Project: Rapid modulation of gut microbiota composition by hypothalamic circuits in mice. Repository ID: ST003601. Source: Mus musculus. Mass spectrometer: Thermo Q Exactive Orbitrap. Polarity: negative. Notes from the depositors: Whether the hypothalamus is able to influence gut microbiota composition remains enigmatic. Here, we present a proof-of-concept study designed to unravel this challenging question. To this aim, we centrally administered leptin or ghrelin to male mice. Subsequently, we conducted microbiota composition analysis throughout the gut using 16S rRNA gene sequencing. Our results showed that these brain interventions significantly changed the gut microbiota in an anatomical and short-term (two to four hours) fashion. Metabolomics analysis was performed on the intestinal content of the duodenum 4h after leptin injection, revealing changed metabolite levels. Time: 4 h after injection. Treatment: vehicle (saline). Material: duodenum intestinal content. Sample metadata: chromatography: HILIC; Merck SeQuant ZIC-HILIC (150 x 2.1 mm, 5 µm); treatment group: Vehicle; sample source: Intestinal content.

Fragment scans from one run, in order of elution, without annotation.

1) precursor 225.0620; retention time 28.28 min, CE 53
{"peakList": {"104.929": 46, "91.991": 100, "61.988": 62}}

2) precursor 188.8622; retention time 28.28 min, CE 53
{"peakList": {"163.109": 19, "133.060": 18, "91.991": 37, "82.946": 19, "61.988": 100}}

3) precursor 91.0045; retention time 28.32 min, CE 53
{"peakList": {"83.060": 100, "60.984": 86, "58.023": 80, "53.961": 81, "51.896": 83}}

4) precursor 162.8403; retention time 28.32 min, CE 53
{"peakList": {"162.840": 100, "102.895": 4, "91.991": 6, "64.026": 4, "61.988": 92}}

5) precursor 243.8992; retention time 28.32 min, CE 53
{"peakList": {"224.368": 6, "163.333": 6, "157.853": 6, "86.727": 7, "68.684": 6, "61.988": 100, "56.851": 5}}

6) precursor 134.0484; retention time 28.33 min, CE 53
{"peakList": {"134.049": 100, "107.038": 46, "105.138": 20, "70.947": 19, "50.006": 17}}

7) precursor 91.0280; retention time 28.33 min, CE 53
{"peakList": {"82.933": 89, "73.007": 100, "51.841": 80}}

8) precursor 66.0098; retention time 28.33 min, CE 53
{"peakList": {"66.010": 100}}

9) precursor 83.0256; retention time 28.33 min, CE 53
{"peakList": {"83.026": 100, "74.891": 22, "63.952": 19, "63.394": 21, "53.666": 20, "52.489": 18}}

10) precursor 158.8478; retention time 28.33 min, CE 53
{"peakList": {"158.848": 100, "91.990": 51, "86.702": 52, "53.498": 42}}

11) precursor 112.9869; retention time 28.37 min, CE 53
{"peakList": {"112.987": 4, "68.996": 100}}

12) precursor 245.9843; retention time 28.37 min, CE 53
{"peakList": {"61.988": 100}}

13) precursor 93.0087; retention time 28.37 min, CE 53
{"peakList": {"93.010": 100, "77.983": 24, "65.015": 43}}

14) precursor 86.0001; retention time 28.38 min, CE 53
{"peakList": {"86.000": 100, "63.573": 8, "55.379": 7, "54.149": 7}}

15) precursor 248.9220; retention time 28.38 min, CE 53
{"peakList": {"115.922": 12, "99.927": 100, "76.083": 11, "61.988": 29, "61.020": 12}}

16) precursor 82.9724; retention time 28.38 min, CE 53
{"peakList": {"67.784": 78, "63.646": 100, "53.661": 71}}

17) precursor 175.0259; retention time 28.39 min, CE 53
{"peakList": {"132.880": 83, "106.009": 82, "91.993": 90, "87.009": 100}}

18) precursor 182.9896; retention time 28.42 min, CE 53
{"peakList": {"112.987": 26, "68.996": 100}}

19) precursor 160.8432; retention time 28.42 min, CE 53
{"peakList": {"160.844": 100, "154.691": 3, "99.839": 3, "91.990": 5, "87.138": 3, "84.406": 3, "75.721": 3, "62.496": 3}}

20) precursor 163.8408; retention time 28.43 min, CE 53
{"peakList": {"154.171": 51, "91.991": 100, "77.922": 39, "61.988": 69}}

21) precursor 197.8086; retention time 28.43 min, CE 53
{"peakList": {"180.142": 25, "162.841": 84, "160.844": 30, "131.838": 21, "114.949": 24, "113.140": 21, "74.995": 19, "61.988": 100}}

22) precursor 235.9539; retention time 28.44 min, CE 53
{"peakList": {"202.898": 9, "202.466": 8, "195.092": 10, "61.988": 100}}

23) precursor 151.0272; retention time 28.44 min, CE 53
{"peakList": {"151.027": 80, "122.327": 63, "108.022": 75, "91.991": 100, "86.679": 58, "69.311": 63, "68.198": 53, "59.828": 58}}

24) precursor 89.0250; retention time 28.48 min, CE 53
{"peakList": {"89.025": 100, "75.278": 3, "70.745": 3, "60.993": 3, "51.321": 3}}

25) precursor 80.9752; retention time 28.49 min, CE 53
{"peakList": {"70.101": 100, "67.878": 84, "58.843": 84, "51.972": 96}}

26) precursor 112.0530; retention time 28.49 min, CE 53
{"peakList": {"112.053": 100, "99.513": 13, "91.991": 25, "84.321": 11, "82.009": 9, "61.794": 10, "54.482": 9}}

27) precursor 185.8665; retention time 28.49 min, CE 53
{"peakList": {"160.007": 16, "157.885": 45, "157.205": 16, "150.130": 19, "139.874": 50, "97.102": 15, "61.988": 100, "61.986": 18}}

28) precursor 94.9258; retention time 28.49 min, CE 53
{"peakList": {"94.926": 100, "91.993": 97, "88.390": 58, "68.851": 57, "66.860": 53, "65.872": 67, "63.195": 58, "62.254": 61, "50.188": 61}}

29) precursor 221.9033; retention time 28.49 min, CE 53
{"peakList": {"107.816": 70, "91.990": 100, "72.232": 63, "70.594": 58, "60.854": 51, "59.236": 52, "52.367": 57}}

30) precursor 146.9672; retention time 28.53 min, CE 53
{"peakList": {"61.988": 100}}

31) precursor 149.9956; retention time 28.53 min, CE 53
{"peakList": {"149.996": 100, "146.958": 34, "106.006": 66, "91.991": 35, "75.887": 37}}

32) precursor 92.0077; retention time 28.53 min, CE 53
{"peakList": {"84.505": 98, "78.819": 93, "74.729": 80, "71.494": 100, "65.534": 82, "61.495": 82, "59.734": 80}}

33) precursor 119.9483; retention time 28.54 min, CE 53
{"peakList": {"61.988": 100}}

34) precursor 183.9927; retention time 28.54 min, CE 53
{"peakList": {"144.972": 4, "113.990": 22, "112.987": 10, "91.992": 6, "74.909": 4, "72.016": 4, "69.999": 49, "68.996": 100, "50.983": 3}}

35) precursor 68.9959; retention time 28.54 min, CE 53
{"peakList": {"69.010": 100}}

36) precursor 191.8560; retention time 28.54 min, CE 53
{"peakList": {"163.874": 28, "145.864": 46, "92.999": 9, "66.035": 7, "61.988": 100, "57.008": 8}}

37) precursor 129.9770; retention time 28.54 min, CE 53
{"peakList": {"87.096": 4, "66.920": 4, "61.988": 100}}

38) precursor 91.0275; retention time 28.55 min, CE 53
{"peakList": {"86.698": 100}}

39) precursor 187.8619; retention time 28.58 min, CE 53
{"peakList": {"187.862": 7, "159.880": 42, "141.869": 61, "61.988": 100}}

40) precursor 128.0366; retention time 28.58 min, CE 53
{"peakList": {"128.037": 100, "115.085": 8, "110.059": 7, "77.023": 8}}
